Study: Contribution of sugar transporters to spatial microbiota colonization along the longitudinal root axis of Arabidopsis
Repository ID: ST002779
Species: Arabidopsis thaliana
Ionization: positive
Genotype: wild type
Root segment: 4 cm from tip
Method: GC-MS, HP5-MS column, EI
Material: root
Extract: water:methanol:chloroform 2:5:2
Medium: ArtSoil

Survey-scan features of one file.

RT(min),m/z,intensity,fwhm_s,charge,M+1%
5.74,86.060,1.7e4,1,1,12
5.74,142.070,1.1e4,1,1,14
5.74,89.037,4.7e3,1,-,-
5.74,116.054,3.8e3,2,-,-
5.74,73.125,4.1e3,16,-,-
5.76,131.088,2.3e4,1,-,-
5.80,88.058,5.2e3,2,-,-
5.80,160.103,3.6e3,2,1,17
5.82,78.028,2.8e4,52,-,-
5.82,167.076,1.5e4,1,-,-
5.82,122.007,1.1e4,1,1,9
5.82,136.026,5.6e3,1,-,-
5.82,97.048,3.4e3,1,-,-
5.83,168.074,3.0e3,2,-,-
5.85,191.003,1.9e4,1,1,19
5.85,225.045,1.5e4,1,1,24
5.85,279.075,8.9e3,1,1,29
5.85,247.012,7.1e3,1,-,-
5.85,210.029,6.3e3,1,-,-
5.85,263.042,4.8e3,1,-,-
5.85,189.024,4.6e3,1,-,-
5.86,193.015,4.8e3,2,1,17
5.93,83.050,4.1e3,1,-,-
5.96,174.060,1.4e4,1,1,14
5.96,74.019,5.1e3,2,-,-
5.96,89.043,3.8e3,1,-,-
5.97,207.034,2.2e4,3,1,21
5.97,295.106,5.5e3,2,1,31
5.99,72.055,7.0e3,1,-,-
6.01,151.058,5.9e3,2,-,-
6.02,71.087,7.7e3,2,-,-
6.02,85.102,3.9e3,1,1,11
6.05,132.063,5.2e3,1,-,-
6.05,72.040,1.8e4,2,-,-
6.05,210.030,1.6e4,1,-,-
6.05,131.067,1.5e4,2,-,-
6.05,60.026,1.2e4,2,-,-
6.05,64.013,1.2e4,2,-,-
6.05,63.007,1.2e4,2,-,-
6.05,187.091,1.1e4,2,1,14
6.05,133.017,1.1e4,1,-,-
6.05,75.105,1.0e4,1,1,7
6.05,118.050,7.4e3,1,-,-
6.05,211.024,6.4e3,1,-,-
6.05,227.042,5.4e3,1,-,-
6.05,88.058,5.2e3,2,-,-
6.05,104.016,4.5e3,1,-,-
6.05,205.054,3.6e3,2,-,-
6.05,91.036,3.4e3,1,-,-
6.05,145.047,3.4e3,1,-,-
6.05,162.973,3.3e3,1,-,-
6.05,88.020,3.2e3,1,-,-
6.05,164.985,3.1e3,1,-,-
6.05,279.074,2.2e4,1,1,32
6.05,247.011,1.7e4,1,1,27
6.05,193.014,1.2e4,1,1,22
6.05,263.042,1.2e4,1,1,25
6.05,189.024,1.1e4,1,-,-
6.05,226.045,8.3e3,1,-,-
6.05,176.989,7.2e3,1,-,-
6.05,265.054,7.1e3,1,-,-
6.05,133.047,6.5e3,1,-,-
6.05,203.038,4.0e3,1,1,24
6.05,118.999,3.9e3,1,-,-
6.05,100.022,3.7e3,2,-,-
6.08,133.041,2.9e4,1,-,-
6.08,219.088,2.7e4,1,1,20
6.08,192.092,2.3e4,1,-,-
6.08,75.105,1.3e4,4,1,7
6.08,88.035,1.3e4,1,-,-
6.08,61.012,1.1e4,3,-,-
6.08,150.055,1.1e4,2,-,-
6.08,175.062,8.7e3,1,1,18
6.08,193.091,7.8e3,1,1,15
6.08,115.006,7.1e3,1,-,-
6.08,66.522,6.3e3,2,-,-
6.08,203.057,5.8e3,1,-,-
6.08,67.019,4.4e3,2,-,-
6.08,87.026,3.6e3,1,-,-
6.08,71.086,3.6e3,2,-,-
6.09,131.036,3.0e4,2,1,15
6.09,129.038,9.0e3,1,-,-
6.09,101.042,8.3e3,2,-,-
6.09,151.046,6.4e3,2,1,14
6.09,103.005,5.3e3,2,-,-
6.10,129.074,1.1e4,1,-,-
6.10,173.101,7.1e3,2,1,14
6.10,143.053,3.6e3,2,-,-
6.11,108.026,5.9e3,2,-,-
6.11,115.058,2.5e4,2,1,12
6.11,168.065,8.0e3,1,1,7
6.11,135.047,5.0e3,2,-,-
6.16,221.085,7.4e3,1,1,25
6.18,131.048,1.3e4,1,-,-
6.18,129.038,6.7e3,1,-,-
6.18,117.038,2.4e4,2,-,-
6.18,75.105,1.2e4,2,-,-
6.18,73.125,3.7e3,4,-,-
6.18,81.070,3.5e3,1,-,-
6.18,118.045,3.4e3,1,-,-
6.24,66.022,1.1e4,2,-,-
6.24,177.078,9.7e3,2,1,21
6.24,205.073,6.3e3,2,1,18
6.24,133.047,5.8e3,1,-,-
6.24,161.083,4.2e3,1,1,17
6.26,207.034,2.1e4,2,1,20
6.26,237.049,7.5e3,2,-,-
6.26,281.106,6.9e3,2,-,-
6.26,193.012,6.2e3,2,-,-
6.26,209.024,5.2e3,2,-,-
6.37,156.085,3.6e3,1,-,-
6.37,146.072,3.2e3,1,-,-
6.37,154.034,4.1e3,2,-,-
6.39,110.023,8.0e3,2,1,5
6.39,128.083,7.5e3,1,-,-
6.39,69.040,3.7e3,1,-,-
6.39,217.073,3.7e3,1,1,25
6.39,71.062,9.0e3,2,-,-
6.44,173.101,1.6e4,2,1,16
6.44,130.074,1.3e4,2,-,-
6.44,117.074,9.4e3,2,-,-
6.44,155.089,9.3e3,2,1,15
6.44,115.058,6.5e3,1,-,-
6.44,144.098,5.6e3,2,1,11
6.44,154.033,9.7e3,2,1,12
6.44,81.070,3.9e3,2,1,10
6.48,130.069,9.8e3,31,-,-
6.49,95.086,6.3e3,2,1,12
6.49,201.132,4.4e3,2,-,-
6.49,113.097,1.4e4,2,1,10
6.51,71.086,5.7e3,1,-,-
6.52,105.034,7.3e3,2,-,-
6.55,244.045,2.4e4,2,1,16
6.55,151.042,1.4e4,2,-,-
6.55,274.056,3.8e3,2,-,-
6.55,151.999,3.7e3,2,-,-
6.55,152.040,3.0e3,2,-,-
6.55,187.152,5.7e3,1,1,16
6.55,103.056,4.4e3,2,-,-
6.55,128.054,3.4e3,1,-,-
6.56,190.109,7.5e3,2,-,-
6.56,100.059,4.3e3,2,-,-
6.56,103.020,4.0e3,1,-,-
6.56,218.104,3.2e3,1,-,-
6.57,66.022,8.3e3,3,-,-
6.57,204.089,1.4e4,2,1,20
6.64,79.123,4.5e3,3,-,-
6.73,67.054,4.3e3,2,-,-
6.73,122.098,3.1e3,2,-,-
6.74,102.074,2.6e4,2,-,-
6.74,97.090,1.2e4,2,-,-
6.74,155.017,1.0e4,2,1,16
6.74,83.086,9.7e3,2,1,9
6.74,124.113,8.3e3,2,1,10
6.74,82.067,7.6e3,2,-,-
6.74,240.033,7.4e3,2,1,17
6.74,225.061,7.3e3,2,1,20
6.74,169.147,6.8e3,2,1,13
6.74,332.080,4.6e3,2,1,26
6.74,81.069,4.6e3,2,-,-
6.74,105.020,4.1e3,2,-,-
6.74,204.089,3.9e3,2,-,-
6.74,94.067,3.7e3,2,-,-
6.74,126.092,3.6e3,2,-,-
6.74,88.021,3.3e3,2,-,-
6.74,221.086,3.2e3,2,-,-
6.74,141.116,3.1e3,2,-,-
6.74,95.083,3.0e3,2,-,-
6.74,154.124,1.2e4,2,1,15
6.74,139.137,9.6e3,2,-,-
6.74,278.107,4.9e3,2,1,24
6.74,96.085,3.4e3,2,-,-
6.79,248.991,7.3e3,2,-,-
6.79,325.116,1.7e4,1,1,36
6.79,265.022,9.8e3,1,1,26
6.79,207.034,8.6e3,2,1,20
6.79,267.011,5.4e3,1,-,-
6.79,191.003,3.5e3,2,-,-
6.80,67.055,3.9e3,2,-,-
6.80,154.124,1.1e4,2,1,10
6.80,82.067,7.0e3,2,-,-
6.80,169.147,5.8e3,2,1,14
6.80,69.069,3.9e3,2,-,-
6.80,94.066,3.2e3,2,-,-
6.81,97.090,1.1e4,2,1,10
6.81,83.086,1.0e4,2,1,11
6.81,81.069,3.4e3,2,-,-
6.81,126.092,3.2e3,2,-,-
6.81,139.136,8.1e3,2,1,13
6.81,124.113,6.8e3,2,-,-
6.81,87.069,3.1e3,2,-,-
6.83,100.040,5.0e3,2,-,-
6.83,115.062,3.1e3,2,1,16
6.85,171.085,3.0e3,2,-,-
6.85,131.085,4.5e3,1,-,-
6.89,145.070,3.6e3,2,-,-
6.91,125.043,6.0e3,1,-,-
6.91,169.034,3.4e3,2,-,-
6.91,110.022,1.4e4,2,1,5
6.91,225.061,1.2e4,2,1,23
6.91,205.054,7.0e3,2,1,21
6.91,221.086,7.0e3,2,1,24
6.91,133.018,3.3e3,3,-,-
6.91,162.039,3.3e3,2,-,-
6.91,332.079,3.2e3,2,-,-
6.92,157.070,4.3e3,2,1,16
6.92,171.085,3.5e3,2,1,13
6.95,152.054,8.6e3,2,1,14
7.00,103.003,2.8e4,1,-,-
7.00,88.029,2.5e4,1,-,-
7.00,104.050,2.1e4,2,-,-
7.00,188.058,2.0e4,1,-,-
7.00,118.029,2.0e4,1,-,-
7.00,105.024,1.9e4,1,-,-
7.00,164.078,1.8e4,1,-,-
7.00,175.050,1.8e4,1,-,-
7.00,116.018,1.5e4,2,-,-
7.00,71.031,1.5e4,1,-,-
7.00,113.025,1.3e4,1,-,-
7.00,158.010,1.2e4,1,1,17
7.00,136.045,1.1e4,1,-,-
7.00,143.994,1.0e4,1,-,-
7.00,120.035,9.7e3,1,-,-
7.00,176.043,9.0e3,1,-,-
7.00,121.027,7.1e3,1,-,-
7.00,66.522,6.7e3,2,-,-
7.00,165.065,6.4e3,2,-,-
7.00,87.005,6.0e3,2,-,-
7.00,129.979,5.8e3,1,-,-
7.00,62.998,5.7e3,1,-,-
7.00,147.442,5.3e3,1,-,-
7.00,79.123,4.8e3,110,-,-
7.00,147.414,4.7e3,1,-,-
7.00,113.948,4.7e3,1,-,-
7.00,67.019,3.7e3,2,-,-
7.00,84.998,3.4e3,2,-,-
7.00,222.211,3.2e3,1,-,-
7.00,62.012,3.2e3,2,-,-
7.01,70.022,2.4e4,1,-,-
7.01,99.017,7.7e3,2,-,-
7.01,86.973,7.5e3,2,-,-
7.01,144.067,5.9e3,1,-,-
7.01,104.003,5.0e3,2,-,-
7.01,114.024,4.4e3,2,-,-
7.01,129.055,4.1e3,1,-,-
7.01,137.034,3.7e3,2,-,-
7.01,147.476,3.6e3,1,-,-
7.02,177.077,4.3e3,1,-,-
7.02,219.089,3.3e3,1,-,-
7.03,155.053,8.2e3,2,-,-
7.03,178.980,3.0e3,2,-,-
7.03,339.041,1.5e4,1,1,33
7.03,323.010,1.0e4,1,-,-
7.03,269.996,8.2e3,1,-,-
7.03,191.003,7.1e3,2,-,-
7.03,192.989,5.9e3,2,-,-
7.03,359.068,5.3e3,2,1,23
7.03,285.012,5.0e3,1,1,24
7.03,252.979,4.9e3,1,-,-
7.03,205.017,4.4e3,1,-,-
7.03,324.009,3.9e3,1,-,-
7.03,281.052,3.8e3,3,-,-
7.03,236.958,3.5e3,2,-,-
7.03,154.494,3.3e3,1,1,15
7.03,98.060,3.0e3,2,-,-
7.03,250.973,1.5e4,1,-,-
7.03,248.990,1.1e4,1,-,-
7.03,153.993,9.1e3,1,-,-
7.03,113.084,7.8e3,2,1,10
7.03,192.987,6.7e3,2,-,-
7.03,325.017,4.8e3,1,1,30
7.03,222.940,4.5e3,1,-,-
7.03,251.972,3.5e3,1,-,-
7.03,265.021,3.4e3,1,-,-
7.03,70.067,3.1e3,1,-,-
7.04,270.990,3.1e3,2,-,-
7.04,207.033,9.0e3,2,-,-
7.04,157.093,4.5e3,3,1,17
7.05,117.049,4.4e3,3,-,-
7.07,133.050,3.6e3,1,-,-
7.07,262.149,5.7e3,1,1,27
7.07,174.114,3.0e3,2,-,-
7.08,111.069,6.8e3,2,-,-
7.08,82.066,4.0e3,2,-,-
7.08,71.050,1.2e4,1,-,-
7.08,101.043,7.4e3,1,1,13
7.08,68.051,3.3e3,2,-,-
7.08,129.074,3.3e3,2,-,-
7.11,117.070,3.7e3,2,-,-
7.13,137.061,3.4e3,2,-,-
7.14,86.097,2.7e4,1,1,7
7.15,152.054,5.3e3,2,1,15
7.16,355.072,2.0e4,1,1,32
7.16,267.001,1.7e4,1,1,29
7.18,85.041,3.6e3,7,-,-
7.20,117.073,3.4e3,2,-,-
7.21,191.094,3.9e3,2,-,-
7.23,157.069,1.3e4,1,1,14
7.26,187.117,9.0e3,1,1,16
7.26,117.038,8.4e3,2,-,-
7.28,128.090,3.3e3,1,-,-
7.30,267.002,7.5e3,2,-,-
7.30,355.072,7.4e3,2,1,38
7.31,188.094,4.8e3,2,1,20
7.32,216.088,3.5e3,2,-,-
7.34,165.062,1.4e4,2,1,16
7.34,106.066,5.5e3,2,-,-
7.34,195.109,4.0e3,2,-,-
7.36,130.101,3.5e3,1,-,-
7.38,70.066,1.8e4,2,-,-
7.39,86.097,2.3e4,2,1,6
7.39,69.070,6.6e3,3,-,-
7.40,149.056,2.5e4,2,-,-
7.40,248.990,2.1e4,2,1,27
7.40,207.033,1.9e4,2,1,23
7.40,74.048,9.4e3,2,-,-
7.40,191.003,7.5e3,2,1,19
7.40,133.046,4.5e3,2,-,-
7.40,117.021,3.2e3,1,-,-
7.40,150.055,3.0e3,2,-,-
7.40,205.021,3.8e3,2,-,-
7.42,109.102,6.0e3,1,1,13
7.42,82.077,3.2e3,2,-,-
7.42,97.102,7.0e3,1,-,-
7.42,67.055,6.3e3,1,-,-
7.42,68.062,3.8e3,2,-,-
7.42,355.071,3.5e3,2,1,38
7.43,133.050,3.0e4,2,-,-
7.43,133.015,1.7e4,1,-,-
7.44,195.007,2.2e4,1,1,15
7.44,134.995,1.9e4,1,1,14
7.44,98.008,1.6e4,1,-,-
7.44,149.053,1.2e4,1,-,-
7.44,89.042,8.0e3,1,1,14
7.44,115.004,6.5e3,1,1,16
7.44,135.042,5.9e3,1,-,-
7.44,151.031,5.7e3,1,-,-
7.44,136.985,4.1e3,2,-,-
7.44,99.003,3.5e3,1,-,-
7.44,209.025,3.2e3,2,-,-
7.44,119.034,3.0e3,2,-,-
7.44,256.073,2.7e4,1,-,-
7.44,120.984,4.9e3,2,-,-
7.44,118.999,4.8e3,1,-,-
7.44,210.030,3.5e3,2,-,-
7.44,209.023,3.2e3,2,-,-
7.47,117.072,3.5e3,2,-,-
7.51,241.055,6.3e3,1,-,-
7.51,184.041,2.8e4,1,1,11
7.51,134.045,2.2e4,2,1,11
7.51,130.069,1.1e4,2,-,-
7.51,110.022,1.0e4,1,-,-
7.51,75.105,5.0e3,1,-,-
7.51,187.092,3.1e3,1,-,-
7.54,60.032,1.8e4,1,-,-
7.54,105.062,3.8e3,1,-,-
7.55,86.043,2.3e4,1,1,13
7.55,102.038,2.0e4,1,-,-
7.55,146.082,1.8e4,2,-,-
7.55,119.077,1.7e4,2,-,-
7.55,104.055,1.6e4,1,-,-
7.55,130.057,1.5e4,1,-,-
7.55,99.038,1.2e4,2,-,-
7.55,102.070,1.0e4,1,-,-
7.55,75.104,9.9e3,2,-,-
7.55,162.078,9.4e3,2,-,-
7.55,171.079,9.4e3,2,-,-
7.55,72.039,9.3e3,2,-,-
7.55,61.021,8.3e3,2,-,-
7.55,116.048,7.0e3,1,-,-
7.55,131.043,6.2e3,2,-,-
7.55,100.008,6.2e3,1,-,-
7.55,101.058,5.4e3,2,-,-
7.55,176.093,4.4e3,2,-,-
7.55,189.089,4.2e3,1,-,-
7.55,100.056,3.3e3,2,-,-
7.55,70.023,3.1e3,2,-,-
7.55,117.048,3.1e3,1,-,-
7.56,225.054,3.0e3,2,1,19
7.57,211.002,2.8e4,1,1,14
7.57,253.049,8.5e3,1,-,-
7.57,237.018,4.1e3,1,-,-
7.57,227.034,3.2e3,2,-,-
7.59,216.089,6.1e3,1,1,19
7.59,188.093,6.0e3,2,-,-
7.59,172.062,4.0e3,2,1,20
7.60,117.073,3.6e3,2,-,-
7.61,71.086,1.2e4,1,1,7
7.61,85.102,6.1e3,2,-,-
7.61,70.077,3.0e3,4,-,-
7.62,75.105,5.0e3,11,-,-
7.76,117.074,1.0e4,3,-,-
7.79,86.037,3.1e3,2,-,-
7.80,63.007,2.8e4,1,-,-
7.80,60.025,2.4e4,1,-,-
7.80,116.053,2.1e4,1,-,-
7.80,195.039,1.6e4,1,1,9
7.80,127.024,1.5e4,2,-,-
7.80,75.105,1.4e4,2,-,-
7.80,108.026,1.3e4,1,-,-
